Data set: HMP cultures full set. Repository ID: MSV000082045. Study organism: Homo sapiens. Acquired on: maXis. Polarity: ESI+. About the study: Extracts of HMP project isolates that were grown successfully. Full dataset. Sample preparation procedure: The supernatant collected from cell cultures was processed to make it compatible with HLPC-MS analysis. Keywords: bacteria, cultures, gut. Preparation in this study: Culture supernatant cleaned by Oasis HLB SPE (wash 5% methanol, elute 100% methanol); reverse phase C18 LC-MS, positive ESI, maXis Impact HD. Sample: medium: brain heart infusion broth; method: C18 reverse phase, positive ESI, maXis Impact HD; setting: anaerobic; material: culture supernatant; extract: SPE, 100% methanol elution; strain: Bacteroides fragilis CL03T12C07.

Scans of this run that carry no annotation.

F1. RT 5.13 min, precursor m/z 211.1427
moz=86.095 relInt=9 | moz=98.053 relInt=10 | moz=98.986 relInt=9 | moz=124.951 relInt=6 | moz=137.069 relInt=7 | moz=138.125 relInt=7 | moz=147.937 relInt=8 | moz=164.981 relInt=6 | moz=171.029 relInt=7 | moz=183.138 relInt=10 | moz=192.098 relInt=9 | moz=196.939 relInt=5 | moz=211.141 relInt=100

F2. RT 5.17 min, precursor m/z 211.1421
moz=86.094 relInt=20 | moz=98.060 relInt=9 | moz=112.025 relInt=10 | moz=115.090 relInt=9 | moz=145.008 relInt=6 | moz=154.066 relInt=9 | moz=155.156 relInt=8 | moz=168.138 relInt=7 | moz=194.117 relInt=8 | moz=211.143 relInt=100

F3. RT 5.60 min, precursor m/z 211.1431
moz=86.096 relInt=17 | moz=86.116 relInt=11 | moz=125.988 relInt=6 | moz=155.155 relInt=12 | moz=186.999 relInt=8 | moz=192.083 relInt=17 | moz=211.141 relInt=100

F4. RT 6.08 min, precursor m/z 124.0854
moz=91.023 relInt=7 | moz=106.073 relInt=7 | moz=124.086 relInt=100

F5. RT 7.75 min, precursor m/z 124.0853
moz=83.061 relInt=4 | moz=84.944 relInt=7 | moz=115.962 relInt=4 | moz=124.087 relInt=100

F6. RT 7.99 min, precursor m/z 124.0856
moz=83.059 relInt=3 | moz=106.071 relInt=4 | moz=112.041 relInt=2 | moz=124.086 relInt=100

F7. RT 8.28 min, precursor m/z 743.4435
moz=221.926 relInt=14 | moz=239.935 relInt=27 | moz=349.146 relInt=18 | moz=488.148 relInt=96 | moz=489.155 relInt=16 | moz=499.204 relInt=46 | moz=500.209 relInt=18 | moz=506.158 relInt=23 | moz=531.193 relInt=45 | moz=532.198 relInt=28 | moz=538.519 relInt=100 | moz=539.522 relInt=34 | moz=725.430 relInt=30 | moz=726.434 relInt=20

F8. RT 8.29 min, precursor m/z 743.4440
moz=198.904 relInt=19 | moz=200.924 relInt=19 | moz=239.938 relInt=42 | moz=240.939 relInt=17 | moz=349.143 relInt=31 | moz=408.185 relInt=20 | moz=488.149 relInt=100 | moz=489.155 relInt=35 | moz=490.160 relInt=19 | moz=499.204 relInt=34 | moz=500.192 relInt=18 | moz=531.197 relInt=53 | moz=538.526 relInt=20 | moz=725.427 relInt=23

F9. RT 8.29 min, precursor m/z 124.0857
moz=84.053 relInt=3 | moz=96.079 relInt=3 | moz=106.079 relInt=4 | moz=107.061 relInt=3 | moz=124.086 relInt=100

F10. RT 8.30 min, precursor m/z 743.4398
moz=216.918 relInt=16 | moz=239.935 relInt=24 | moz=349.151 relInt=15 | moz=464.179 relInt=15 | moz=488.153 relInt=52 | moz=489.157 relInt=17 | moz=499.207 relInt=34 | moz=506.160 relInt=31 | moz=531.195 relInt=39 | moz=532.197 relInt=18 | moz=538.518 relInt=100 | moz=539.523 relInt=24 | moz=700.402 relInt=20 | moz=725.435 relInt=16

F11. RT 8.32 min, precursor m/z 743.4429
moz=182.916 relInt=28 | moz=216.920 relInt=23 | moz=239.936 relInt=20 | moz=349.146 relInt=38 | moz=426.189 relInt=20 | moz=488.149 relInt=85 | moz=489.145 relInt=24 | moz=499.205 relInt=42 | moz=513.182 relInt=21 | moz=531.189 relInt=80 | moz=532.192 relInt=24 | moz=538.520 relInt=100 | moz=539.525 relInt=31 | moz=726.435 relInt=21

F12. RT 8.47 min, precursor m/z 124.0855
moz=97.076 relInt=2 | moz=124.086 relInt=100
